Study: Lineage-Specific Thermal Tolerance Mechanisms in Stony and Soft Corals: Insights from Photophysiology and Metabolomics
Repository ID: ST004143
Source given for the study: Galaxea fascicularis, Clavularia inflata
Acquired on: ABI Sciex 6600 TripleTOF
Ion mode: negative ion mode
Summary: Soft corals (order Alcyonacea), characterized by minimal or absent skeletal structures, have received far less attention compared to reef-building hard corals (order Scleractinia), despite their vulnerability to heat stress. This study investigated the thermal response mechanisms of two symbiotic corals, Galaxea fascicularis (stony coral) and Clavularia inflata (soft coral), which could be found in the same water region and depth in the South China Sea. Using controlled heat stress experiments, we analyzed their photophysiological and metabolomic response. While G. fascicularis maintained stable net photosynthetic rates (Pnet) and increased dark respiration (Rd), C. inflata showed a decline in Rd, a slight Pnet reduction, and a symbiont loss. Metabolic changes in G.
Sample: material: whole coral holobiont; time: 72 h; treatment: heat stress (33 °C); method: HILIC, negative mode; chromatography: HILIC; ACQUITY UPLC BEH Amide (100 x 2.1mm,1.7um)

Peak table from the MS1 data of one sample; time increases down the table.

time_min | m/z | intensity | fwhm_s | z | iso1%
4.50 | 814.298 | 2.2e3 | 4 | 1 | 42
4.51 | 182.031 | 8.4e3 | 5 | 1 | 5
4.51 | 318.004 | 2.9e3 | 17 | - | -
4.51 | 441.014 | 2.0e3 | 15 | - | -
4.51 | 443.031 | 1.7e3 | 9 | - | -
4.51 | 474.989 | 1.7e3 | 14 | - | -
4.52 | 332.979 | 5.7e3 | 17 | - | -
4.52 | 139.025 | 5.2e3 | 6 | - | -
4.52 | 365.120 | 3.5e3 | 4 | 1 | 25
4.52 | 189.103 | 2.9e3 | 4 | - | -
4.52 | 158.118 | 1.8e3 | 3 | - | -
4.52 | 502.022 | 1.8e3 | 11 | - | -
4.52 | 381.097 | 1.7e3 | 3 | - | -
4.52 | 376.987 | 1.5e3 | 14 | - | -
4.53 | 187.108 | 5.6e3 | 4 | - | -
4.53 | 309.110 | 3.5e3 | 3 | - | -
4.55 | 405.174 | 3.8e3 | 4 | 1 | 17
4.56 | 815.420 | 3.0e3 | 3 | 1 | 51
4.56 | 875.444 | 2.5e3 | 3 | 1 | 46
4.56 | 458.256 | 2.3e3 | 2 | - | -
4.56 | 290.969 | 1.9e3 | 22 | - | -
4.56 | 398.999 | 1.6e3 | 16 | - | -
4.58 | 176.970 | 1.8e3 | 26 | 1 | 17
4.59 | 268.996 | 2.8e3 | 4 | - | -
4.59 | 248.187 | 1.8e3 | 89 | - | -
4.61 | 691.325 | 5.6e3 | 4 | 1 | 26
4.62 | 174.992 | 2.0e4 | 42 | - | -
4.62 | 274.992 | 4.6e3 | 23 | - | -
4.62 | 232.982 | 1.8e3 | 28 | 1 | 25
4.63 | 259.013 | 6.5e3 | 13 | 1 | 18
4.63 | 815.422 | 3.4e3 | 3 | - | -
4.63 | 875.439 | 3.1e3 | 3 | - | -
4.64 | 530.279 | 1.7e3 | 4 | - | -
4.66 | 287.170 | 1.7e3 | 3 | - | -
4.66 | 306.031 | 1.5e3 | 10 | - | -
4.68 | 236.007 | 4.7e3 | 4 | - | -
4.68 | 251.984 | 2.6e3 | 4 | - | -
4.68 | 309.041 | 2.4e3 | 3 | - | -
4.68 | 331.022 | 2.4e3 | 3 | - | -
4.68 | 175.997 | 1.8e3 | 6 | - | -
4.68 | 359.191 | 1.7e3 | 8 | - | -
4.68 | 312.005 | 1.5e3 | 4 | - | -
4.69 | 402.086 | 3.0e3 | 7 | 1 | 22
4.69 | 238.991 | 2.8e3 | 4 | - | -
4.69 | 494.114 | 2.8e3 | 3 | - | -
4.69 | 342.070 | 2.7e3 | 4 | - | -
4.69 | 250.037 | 2.6e3 | 5 | - | -
4.69 | 185.021 | 2.5e3 | 3 | - | -
4.69 | 237.993 | 2.4e3 | 21 | - | -
4.69 | 290.053 | 2.0e3 | 10 | 1 | 26
4.69 | 79.957 | 2.0e3 | 4 | - | -
4.69 | 268.048 | 1.6e3 | 4 | - | -
4.70 | 172.097 | 3.3e3 | 5 | - | -
4.70 | 148.043 | 3.1e3 | 14 | - | -
4.70 | 314.107 | 1.8e3 | 5 | - | -
4.70 | 300.063 | 1.6e3 | 3 | - | -
4.71 | 232.118 | 1.5e4 | 5 | 1 | 11
4.71 | 124.007 | 7.3e3 | 4 | - | -
4.72 | 847.409 | 1.8e3 | 6 | - | -
4.72 | 787.391 | 1.8e3 | 6 | 1 | 45
4.72 | 590.236 | 1.7e3 | 3 | 1 | 22
4.73 | 128.035 | 2.1e4 | 4 | 1 | 6
4.73 | 189.039 | 1.2e4 | 3 | 1 | 7
4.73 | 586.315 | 8.9e3 | 3 | 1 | 28
4.73 | 308.096 | 2.2e3 | 4 | - | -
4.73 | 318.997 | 1.6e3 | 5 | - | -
4.75 | 181.070 | 2.8e3 | 9 | - | -
4.76 | 335.134 | 2.1e3 | 3 | - | -
4.77 | 158.044 | 8.0e3 | 4 | - | -
4.78 | 367.103 | 1.8e4 | 10 | 1 | 16
4.78 | 283.027 | 5.2e3 | 16 | - | -
4.78 | 663.272 | 3.5e3 | 4 | 1 | 25
4.78 | 369.116 | 2.9e3 | 8 | - | -
4.78 | 242.050 | 2.5e3 | 14 | - | -
4.79 | 218.102 | 6.5e3 | 4 | 1 | 11
4.79 | 515.278 | 4.4e3 | 4 | 1 | 30
4.79 | 366.105 | 3.7e3 | 11 | - | -
4.79 | 568.303 | 1.7e3 | 6 | 1 | 41
4.80 | 316.086 | 2.5e3 | 7 | - | -
4.80 | 300.090 | 1.4e3 | 4 | 1 | 28
4.81 | 489.208 | 6.0e3 | 3 | 1 | 24
4.81 | 295.059 | 5.0e3 | 4 | - | -
4.84 | 265.146 | 1.5e4 | 52 | 1 | 13
4.84 | 215.032 | 2.2e3 | 13 | - | -
4.84 | 441.137 | 2.1e3 | 7 | - | -
4.84 | 289.066 | 1.4e3 | 7 | - | -
4.85 | 253.092 | 1.4e4 | 6 | 1 | 11
4.85 | 313.112 | 3.9e3 | 7 | 1 | 13
4.85 | 278.981 | 2.3e3 | 7 | 1 | 18
4.85 | 289.069 | 1.5e3 | 7 | - | -
4.86 | 179.055 | 1.1e4 | 13 | - | -
4.86 | 237.090 | 3.1e3 | 4 | - | -
4.86 | 416.212 | 2.8e3 | 7 | 1 | 18
4.87 | 258.082 | 2.9e3 | 8 | 1 | 20
4.87 | 132.981 | 2.4e3 | 55 | - | -
4.88 | 505.140 | 3.3e3 | 4 | - | -
4.88 | 567.382 | 2.0e3 | 6 | - | -
4.88 | 198.073 | 1.8e3 | 7 | - | -
4.88 | 274.060 | 1.7e3 | 7 | - | -
4.89 | 116.071 | 1.8e4 | 8 | 1 | 6
4.89 | 469.164 | 9.7e3 | 4 | 1 | 18
4.91 | 556.305 | 1.7e3 | 6 | - | -
4.92 | 358.195 | 1.9e3 | 4 | - | -
4.92 | 813.462 | 1.6e3 | 3 | - | -
4.93 | 203.065 | 3.2e3 | 4 | - | -
4.93 | 173.056 | 2.8e3 | 3 | - | -
4.94 | 268.093 | 8.7e3 | 4 | 1 | 12
4.94 | 180.066 | 4.0e3 | 11 | - | -
4.94 | 400.218 | 2.4e3 | 3 | - | -
4.94 | 496.321 | 2.3e3 | 7 | 1 | 20
4.94 | 338.125 | 1.5e3 | 3 | - | -
4.95 | 586.314 | 1.8e3 | 6 | 1 | 26
4.96 | 345.175 | 2.1e3 | 5 | - | -
4.98 | 429.132 | 1.3e4 | 5 | 1 | 11
4.98 | 430.227 | 2.8e3 | 4 | - | -
4.98 | 405.195 | 1.8e3 | 4 | - | -
4.98 | 406.198 | 1.5e3 | 6 | - | -
4.99 | 456.290 | 7.5e3 | 6 | 1 | 32
5.00 | 677.316 | 1.9e3 | 4 | - | -
5.01 | 315.037 | 1.5e3 | 4 | - | -
5.02 | 376.152 | 2.3e3 | 3 | - | -
5.03 | 449.202 | 3.8e3 | 3 | - | -
5.03 | 372.211 | 3.4e3 | 2 | - | -
5.06 | 193.071 | 8.6e3 | 4 | 1 | 7
5.06 | 675.367 | 3.7e3 | 2 | 1 | 21
5.06 | 244.092 | 2.1e3 | 3 | - | -
5.06 | 297.044 | 2.0e3 | 4 | 1 | 21
5.07 | 114.056 | 6.2e3 | 7 | - | -
5.07 | 612.368 | 3.6e3 | 4 | - | -
5.07 | 163.060 | 1.7e3 | 5 | - | -
5.07 | 642.414 | 1.6e3 | 4 | - | -
5.07 | 223.080 | 1.5e3 | 5 | - | -
5.09 | 194.905 | 6.7e3 | 18 | - | -
5.09 | 613.351 | 6.4e3 | 2 | 1 | 29
5.09 | 675.358 | 3.3e3 | 2 | - | -
5.09 | 560.870 | 2.0e3 | 31 | - | -
5.09 | 99.925 | 1.6e3 | 29 | - | -
5.11 | 304.032 | 1.1e4 | 4 | 1 | 8
5.12 | 158.081 | 1.1e4 | 4 | 1 | 6
5.15 | 679.300 | 1.7e4 | 6 | 1 | 39
5.15 | 245.149 | 7.7e3 | 4 | - | -
5.15 | 468.105 | 6.8e3 | 4 | 1 | 18
5.15 | 813.404 | 3.1e3 | 4 | 1 | 38
5.15 | 200.092 | 2.9e3 | 4 | - | -
5.15 | 405.111 | 1.7e3 | 6 | - | -
5.15 | 960.499 | 1.7e3 | 2 | 1 | 49
5.15 | 1092.491 | 1.6e3 | 4 | - | -
5.16 | 319.185 | 2.8e3 | 4 | - | -
5.16 | 500.265 | 2.8e3 | 6 | 1 | 39
5.16 | 259.163 | 2.4e3 | 4 | - | -
5.16 | 321.164 | 1.6e3 | 4 | - | -
5.16 | 233.076 | 1.5e3 | 4 | - | -
5.16 | 429.230 | 1.4e3 | 6 | - | -
5.17 | 275.066 | 1.8e3 | 6 | - | -
5.17 | 688.344 | 1.4e3 | 2 | 1 | 44
5.18 | 316.086 | 1.4e4 | 6 | 1 | 11
5.18 | 313.112 | 1.3e4 | 5 | 1 | 11
5.18 | 289.067 | 7.6e3 | 6 | 1 | 7
5.18 | 879.558 | 7.4e3 | 3 | 1 | 49
5.18 | 441.138 | 3.7e3 | 4 | - | -
5.18 | 386.202 | 3.2e3 | 2 | - | -
5.18 | 501.209 | 2.9e3 | 7 | 1 | 24
5.18 | 683.437 | 2.9e3 | 6 | 1 | 38
5.18 | 493.200 | 2.8e3 | 4 | - | -
5.18 | 446.220 | 2.8e3 | 6 | - | -
5.18 | 668.316 | 2.4e3 | 5 | - | -
5.18 | 557.360 | 1.8e3 | 3 | - | -
5.18 | 486.251 | 1.6e3 | 4 | - | -
5.18 | 279.087 | 1.6e3 | 4 | - | -
5.18 | 681.305 | 1.5e3 | 4 | - | -
5.19 | 514.258 | 1.2e4 | 3 | 1 | 34
5.19 | 514.177 | 6.2e3 | 3 | - | -
5.19 | 315.128 | 6.1e3 | 3 | - | -
5.19 | 487.248 | 4.9e3 | 4 | - | -
5.19 | 612.402 | 4.8e3 | 3 | 1 | 25
5.19 | 740.460 | 4.4e3 | 3 | 1 | 34
5.19 | 554.288 | 3.9e3 | 3 | - | -
5.19 | 416.211 | 3.5e3 | 4 | 1 | 19
5.19 | 260.106 | 3.3e3 | 4 | - | -
5.19 | 588.293 | 3.3e3 | 4 | 1 | 34
5.19 | 443.241 | 3.0e3 | 4 | 1 | 22
5.19 | 503.243 | 2.9e3 | 4 | - | -
5.19 | 638.418 | 2.6e3 | 4 | 1 | 44
5.19 | 432.206 | 2.5e3 | 4 | - | -
5.19 | 558.287 | 2.0e3 | 6 | - | -
5.19 | 543.274 | 1.8e3 | 5 | - | -
5.19 | 442.226 | 1.5e3 | 6 | - | -
5.19 | 951.578 | 1.5e3 | 2 | - | -
5.19 | 395.162 | 1.4e3 | 2 | - | -
5.20 | 167.020 | 5.4e3 | 4 | - | -
5.20 | 513.335 | 4.2e3 | 4 | 1 | 25
5.20 | 699.361 | 3.7e3 | 4 | - | -
5.20 | 459.220 | 2.8e3 | 3 | - | -
5.20 | 628.396 | 2.5e3 | 4 | - | -
5.20 | 331.159 | 2.1e3 | 4 | - | -
5.20 | 487.154 | 2.0e3 | 4 | - | -
5.20 | 160.097 | 1.8e3 | 4 | - | -
5.20 | 567.285 | 1.7e3 | 4 | - | -
5.20 | 229.081 | 1.6e3 | 5 | - | -
5.21 | 361.170 | 3.2e3 | 4 | - | -
